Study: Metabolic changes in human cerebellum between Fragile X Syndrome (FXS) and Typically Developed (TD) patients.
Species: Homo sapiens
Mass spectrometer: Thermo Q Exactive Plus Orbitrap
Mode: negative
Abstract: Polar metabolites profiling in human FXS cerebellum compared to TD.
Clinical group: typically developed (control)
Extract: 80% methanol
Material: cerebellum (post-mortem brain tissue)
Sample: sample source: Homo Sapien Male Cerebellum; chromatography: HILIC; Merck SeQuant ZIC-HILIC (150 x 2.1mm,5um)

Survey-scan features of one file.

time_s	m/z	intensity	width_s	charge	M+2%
289	359.004	2.2e4	12	-	-
291	408.142	1.4e5	9	1	-
291	281.992	8.8e4	13	1	39
291	279.039	8.5e4	12	1	-
291	342.988	8.1e4	15	1	-
291	569.255	4.8e4	12	-	-
291	289.998	3.5e4	15	-	-
291	116.923	3.1e4	13	-	-
291	139.006	2.9e4	35	-	-
291	583.270	2.9e4	12	-	-
291	101.933	2.3e4	9	-	-
291	263.997	9.6e4	10	-	-
291	385.071	5.8e4	9	1	39
292	100.932	1.7e5	12	-	-
292	249.049	4.6e4	13	-	-
292	112.022	3.9e4	10	-	-
292	204.064	3.3e4	6	-	-
292	132.922	3.2e4	9	-	-
294	91.029	1.4e5	6	-	-
294	148.051	1.3e5	6	-	-
294	115.920	1.2e5	15	-	-
294	147.044	1.2e5	13	-	-
294	238.002	9.5e4	12	1	-
294	362.000	6.2e4	12	-	-
294	555.239	4.5e4	12	-	-
294	160.051	3.7e4	6	-	-
294	308.063	3.5e4	12	-	-
294	165.077	2.9e4	6	-	-
294	281.982	2.9e4	10	-	-
294	281.036	2.7e4	13	-	-
294	207.139	2.7e4	15	-	-
294	378.062	5.2e4	13	-	-
295	178.017	1.6e5	12	-	-
295	173.092	6.3e4	28	-	-
295	308.074	5.8e4	12	-	-
295	198.078	5.8e4	6	-	-
295	202.073	3.8e4	13	-	-
295	97.028	3.5e4	19	-	-
295	133.040	3.4e4	6	-	-
295	214.072	2.6e4	13	-	-
296	245.078	1.0e5	12	-	-
299	604.035	3.7e4	19	-	-
299	115.050	2.2e4	23	-	-
299	273.019	2.2e4	13	-	-
301	82.028	1.5e5	9	-	-
301	131.035	1.5e5	7	-	-
301	111.055	6.6e4	9	-	-
301	125.034	6.2e4	13	-	-
301	113.034	4.1e4	17	-	-
301	161.082	3.6e4	13	-	-
301	191.093	3.3e4	6	-	-
301	218.969	3.0e4	17	-	-
301	123.019	2.7e4	6	-	-
301	112.039	2.7e4	9	-	-
301	116.932	2.6e4	6	-	-
301	140.045	2.6e4	6	-	-
301	111.044	2.5e4	15	-	-
301	213.149	2.3e4	12	-	-
301	604.286	2.1e4	29	-	-
302	175.062	8.2e4	9	-	-
302	107.024	7.7e4	9	-	-
302	177.077	6.1e4	9	-	-
302	152.046	2.7e4	6	-	-
302	210.078	2.7e4	6	-	-
302	212.094	2.5e4	6	-	-
302	158.046	2.4e4	6	-	-
302	119.024	2.1e4	7	-	-
304	92.024	2.2e5	22	-	-
304	201.906	8.9e4	39	-	-
304	134.071	4.3e4	7	-	-
304	93.008	3.8e4	14	-	-
304	196.903	3.2e4	19	-	-
304	256.846	2.9e4	25	-	-
304	158.016	2.7e4	13	-	-
305	134.022	2.2e5	14	-	-
305	326.990	4.1e4	10	-	-
305	326.980	3.1e4	10	-	-
305	156.066	2.3e4	16	-	-
305	504.140	3.1e4	13	1	-
307	274.949	1.3e5	15	-	-
307	172.986	1.1e5	17	-	-
307	309.026	1.1e5	12	-	-
307	315.034	1.1e5	14	1	-
307	232.962	9.7e4	12	-	-
307	170.996	7.8e4	46	-	-
307	235.983	3.7e4	13	-	-
307	366.972	3.4e4	12	-	-
307	463.029	2.8e4	9	1	39
307	272.884	2.7e4	28	-	-
307	319.934	2.7e4	13	-	-
307	236.960	2.6e4	12	-	-
307	217.880	2.3e4	10	-	-
308	136.027	1.1e5	12	-	-
308	208.961	6.8e4	14	-	-
308	208.951	5.6e4	14	-	-
308	198.026	3.9e4	13	-	-
308	331.008	3.8e4	14	-	-
308	259.987	2.8e4	10	-	-
308	183.138	2.7e4	7	-	-
308	219.001	2.7e4	13	-	-
308	122.024	2.7e4	10	-	-
308	271.070	2.3e4	9	-	-
308	328.985	2.1e4	10	-	-
309	75.007	1.6e5	318	-	-
309	235.956	1.5e5	13	-	-
309	101.060	1.4e5	46	-	-
309	346.119	1.2e5	14	1	-
309	131.035	1.1e5	7	-	-
309	236.955	5.3e4	12	-	-
309	290.923	4.6e4	14	-	-
309	116.034	3.7e4	19	-	-
309	451.073	3.3e4	9	-	-
309	210.957	3.2e4	10	-	-
309	116.931	2.9e4	6	-	-
309	337.016	2.7e4	16	-	-
309	219.013	2.5e4	10	-	-
309	138.019	2.5e4	26	-	-
309	611.043	2.3e4	22	-	-
311	71.012	1.2e5	22	-	-
311	197.005	5.9e4	23	-	-
311	225.089	4.4e4	6	-	-
311	212.979	3.4e4	17	-	-
311	134.980	2.2e4	9	-	-
312	76.969	7.7e4	32	-	-
312	272.821	2.9e4	16	-	-
314	88.996	2.0e5	7	-	-
314	171.946	9.5e4	10	-	-
314	221.012	4.6e4	3	-	-
314	132.899	4.6e4	121	-	-
314	186.045	4.5e4	9	-	-
314	91.930	2.6e4	20	-	-
314	296.100	2.2e4	12	-	-
315	187.041	1.2e5	12	-	-
315	146.045	9.4e4	7	-	-
315	192.911	5.3e4	23	-	-
315	151.039	3.3e4	41	-	-
315	324.075	3.3e4	20	-	-
315	244.130	3.1e4	25	-	-
315	337.050	2.5e4	25	-	-
315	303.029	2.1e4	16	-	-
316	322.046	2.2e4	9	-	-
317	150.066	2.1e5	6	-	-
317	105.045	2.1e5	6	-	-
317	87.007	2.0e5	14	-	-
317	121.051	2.0e5	6	-	-
317	162.066	1.8e5	6	-	-
317	172.061	1.6e5	12	-	-
317	189.077	1.4e5	4	-	-
317	198.078	1.4e5	4	-	-
317	187.062	1.2e5	6	-	-
317	173.082	1.2e5	13	-	-
317	177.077	1.1e5	6	-	-
317	137.035	1.1e5	6	-	-
317	173.046	1.0e5	6	-	-
317	225.089	9.9e4	3	-	-
317	146.071	9.2e4	4	-	-
317	161.046	8.5e4	13	-	-
317	190.073	8.5e4	4	-	-
317	228.089	7.8e4	3	-	-
317	237.089	6.3e4	3	-	-
317	239.105	5.9e4	4	-	-
317	108.019	5.9e4	4	-	-
317	255.100	5.7e4	4	-	-
317	223.074	5.1e4	6	-	-
317	224.094	4.9e4	4	-	-
317	252.100	4.9e4	4	-	-
317	243.100	4.7e4	4	-	-
317	230.104	4.7e4	4	-	-
317	110.024	4.5e4	22	-	-
317	226.083	4.4e4	14	-	-
317	251.105	4.2e4	4	-	-
317	282.111	3.8e4	6	-	-
317	232.084	3.7e4	4	-	-
317	229.084	3.7e4	4	-	-
317	240.089	3.6e4	4	-	-
317	253.084	3.6e4	6	-	-
317	257.116	3.3e4	6	-	-
317	227.105	3.1e4	6	-	-
317	269.116	3.1e4	4	-	-
317	222.078	2.9e4	4	-	-
317	172.105	2.8e4	6	-	-
317	99.044	2.7e4	17	-	-
317	266.116	2.7e4	4	-	-
317	226.073	2.6e4	4	-	-
317	241.084	2.6e4	6	-	-
317	254.105	2.4e4	4	-	-
317	227.093	2.3e4	4	-	-
317	253.121	2.2e4	6	-	-
318	121.028	2.2e5	67	-	-
318	97.028	3.9e4	35	-	-
318	132.922	3.2e4	15	-	-
318	353.146	3.1e4	13	1	-
318	410.162	2.7e4	30	-	-
318	230.012	1.4e5	10	-	-
320	84.008	1.8e5	29	-	-
320	120.065	1.3e5	224	-	-
320	248.007	1.0e5	13	1	41
320	186.022	7.6e4	10	-	-
320	203.103	7.4e4	25	-	-
320	103.014	6.3e4	13	-	-
320	206.012	4.1e4	13	-	-
320	131.083	3.9e4	12	-	-
320	183.967	3.2e4	61	-	-
320	99.008	3.0e4	12	-	-
320	196.903	2.9e4	17	-	-
321	115.920	2.1e5	15	-	-
321	100.984	1.4e5	58	-	-
321	99.925	1.0e5	114	-	-
321	111.055	9.8e4	7	-	-
321	135.894	8.4e4	216	-	-
321	215.064	8.0e4	10	-	-
321	108.055	4.4e4	9	-	-
321	94.029	4.2e4	15	-	-
321	101.932	4.2e4	12	-	-
321	115.050	3.6e4	15	-	-
321	122.024	3.2e4	52	-	-
321	205.015	2.3e4	6	-	-
321	317.102	9.9e4	9	-	-
321	319.097	4.2e4	8	1	26
321	228.089	2.8e4	7	-	-
323	131.035	1.9e5	6	-	-
323	122.035	1.4e5	7	-	-
323	82.028	1.3e5	7	-	-
323	130.040	1.3e5	6	-	-
323	124.050	1.3e5	7	-	-
323	82.040	1.2e5	9	-	-
323	204.017	1.2e5	13	-	-
323	81.044	1.0e5	9	-	-
323	147.067	9.6e4	6	-	-
323	175.062	9.5e4	7	-	-
323	107.024	9.2e4	7	-	-
323	95.024	8.9e4	9	-	-
323	138.066	8.2e4	9	-	-
323	202.073	7.7e4	6	-	-
323	97.039	7.3e4	9	-	-
323	149.046	7.2e4	7	-	-
323	125.034	7.0e4	6	-	-
323	93.008	6.9e4	6	-	-
323	114.018	6.1e4	13	-	-
323	152.046	5.5e4	6	-	-
323	184.062	4.9e4	7	-	-
323	134.071	4.8e4	7	-	-
323	113.034	4.6e4	10	-	-
323	213.089	4.2e4	6	-	-
323	151.050	3.6e4	7	-	-
323	355.188	3.6e4	20	-	-
323	212.094	3.6e4	6	-	-
323	201.077	3.4e4	9	-	-
323	247.998	2.6e4	13	-	-
323	200.173	2.6e4	22	-	-
323	183.138	2.6e4	29	-	-
324	136.051	2.1e5	13	-	-
324	115.039	1.3e5	99	-	-
324	99.019	9.9e4	9	-	-
324	162.913	6.0e4	15	-	-
324	138.030	5.5e4	6	-	-
324	160.051	4.3e4	6	-	-
324	150.030	3.4e4	6	-	-
324	183.067	3.3e4	6	-	-
324	229.084	3.3e4	6	-	-
324	230.104	2.8e4	7	-	-
324	251.032	2.7e4	8	-	-
324	111.044	2.5e4	29	-	-
324	241.084	2.3e4	7	-	-
324	172.105	2.3e4	13	-	-
324	240.089	2.2e4	7	-	-
325	90.932	1.5e5	128	-	-
325	159.918	3.2e4	12	-	-
325	207.139	2.2e4	9	-	-
326	273.076	3.3e4	19	-	-
327	244.897	4.5e4	5	-	-
327	243.899	3.6e4	9	-	-
328	136.918	2.3e4	13	-	-
330	136.996	2.6e4	28	-	-
330	122.966	2.5e4	16	-	-
330	218.969	2.4e4	16	-	-
331	123.044	1.0e5	63	-	-
331	111.055	3.9e4	9	-	-
331	164.954	2.6e4	6	-	-
333	184.097	8.6e4	12	-	-
333	116.932	2.7e4	10	-	-
333	99.044	2.3e4	13	-	-
334	157.086	1.2e5	97	-	-
334	317.008	1.1e5	12	1	-
334	213.149	2.7e4	38	-	-
334	280.079	2.5e4	13	-	-
336	156.920	3.3e4	26	-	-
336	147.027	2.3e4	22	-	-
337	131.035	1.3e5	6	-	-
337	122.035	1.1e5	12	-	-
337	150.066	9.4e4	10	-	-
337	130.040	9.0e4	6	-	-
337	147.067	8.6e4	12	-	-
337	162.066	7.5e4	10	-	-
337	198.078	7.1e4	9	-	-
337	187.061	6.9e4	6	-	-
337	146.071	5.5e4	10	-	-
337	130.094	5.4e4	13	-	-
337	225.089	5.0e4	4	-	-
337	108.019	3.9e4	16	-	-
337	135.055	3.6e4	6	-	-
337	201.077	3.4e4	13	-	-
337	125.035	3.2e4	15	-	-
337	228.089	3.1e4	4	-	-
337	220.147	2.7e4	23	-	-
337	241.084	2.6e4	4	-	-
337	226.073	2.5e4	3	-	-
339	119.034	1.3e5	13	-	-
339	186.022	5.8e4	12	-	-
339	196.072	3.8e4	15	-	-
339	247.094	3.2e4	13	-	-
339	289.056	3.0e4	13	-	-
339	336.105	2.5e4	10	-	-
339	127.987	2.3e4	6	-	-
339	250.003	2.2e4	9	-	-
339	230.012	7.8e4	13	-	-
339	267.953	4.1e4	14	-	-
339	245.945	3.0e4	12	-	-
339	330.070	2.4e4	13	-	-
340	111.019	1.1e5	12	-	-
340	225.966	1.1e5	12	-	-
340	279.060	9.9e4	8	-	-
340	155.009	8.3e4	13	-	-
340	237.091	6.2e4	12	-	-
340	165.990	5.0e4	12	-	-
340	315.050	4.2e4	8	-	-
340	226.830	2.8e4	9	-	-
340	339.123	4.3e4	12	-	-
341	114.933	2.2e5	19	-	-
341	213.012	1.9e5	13	-	-
341	150.016	1.6e5	13	-	-
341	228.960	1.6e5	10	1	-
341	176.056	1.5e5	13	-	-
341	209.950	4.6e4	10	-	-
341	205.983	2.4e4	9	-	-
341	127.039	2.2e4	6	-	-
341	317.079	2.2e4	15	-	-
343	103.039	1.8e5	15	-	-
343	178.071	5.3e4	12	-	-
343	139.050	4.9e4	19	-	-
343	190.009	4.6e4	15	-	-
343	320.063	3.6e4	9	-	-
343	275.982	3.5e4	9	-	-
343	96.976	2.9e4	29	-	-
343	207.139	2.5e4	13	-	-
343	74.989	2.5e4	25	-	-
343	201.113	2.3e4	15	-	-
343	165.076	2.3e4	6	-	-
343	354.107	2.2e4	9	-	-
344	126.904	1.4e5	12	-	-
344	120.065	1.3e5	72	-	-
344	116.930	6.5e4	6	-	-
344	219.992	5.4e4	22	-	-
344	229.959	5.2e4	11	-	-
344	137.891	3.0e4	36	-	-
344	299.068	2.7e4	9	-	-
344	230.114	2.2e4	12	-	-
346	116.920	2.4e4	9	-	-
347	247.969	1.6e5	9	-	-
347	283.069	6.5e4	11	1	-
347	221.974	4.9e4	10	-	-
347	101.932	3.9e4	15	-	-
347	188.036	2.9e4	9	-	-
347	267.960	2.3e4	9	-	-
349	133.051	2.0e5	4	-	-
349	90.008	2.0e5	60	-	-
349	118.040	1.9e5	6	-	-
349	175.062	1.8e5	6	-	-
349	147.067	1.8e5	4	-	-
349	121.051	1.8e5	7	-	-
349	189.077	1.8e5	6	-	-
349	150.066	1.8e5	7	-	-
349	105.045	1.7e5	7	-	-
349	123.055	1.6e5	12	-	-
349	162.066	1.5e5	6	-	-
349	124.050	1.5e5	7	-	-
349	107.024	1.5e5	6	-	-
349	187.062	1.4e5	4	-	-
349	173.046	1.3e5	6	-	-
349	172.062	1.3e5	4	-	-
349	202.073	1.3e5	6	-	-
349	177.077	1.3e5	4	-	-
349	121.040	1.2e5	7	-	-
349	161.046	1.2e5	6	-	-
349	173.082	1.1e5	7	-	-
349	185.082	1.1e5	6	-	-
349	184.062	1.0e5	7	-	-
349	110.035	1.0e5	4	-	-
349	138.066	1.0e5	7	-	-
349	108.019	9.6e4	6	-	-
349	166.061	9.4e4	6	-	-
349	213.089	9.4e4	6	-	-
349	210.078	8.8e4	7	-	-
349	203.979	8.6e4	12	-	-
349	225.089	8.4e4	4	-	-
349	152.046	8.1e4	4	-	-
349	97.039	8.0e4	7	-	-
349	228.089	7.9e4	4	-	-
349	125.034	6.9e4	7	-	-
349	230.104	6.7e4	4	-	-
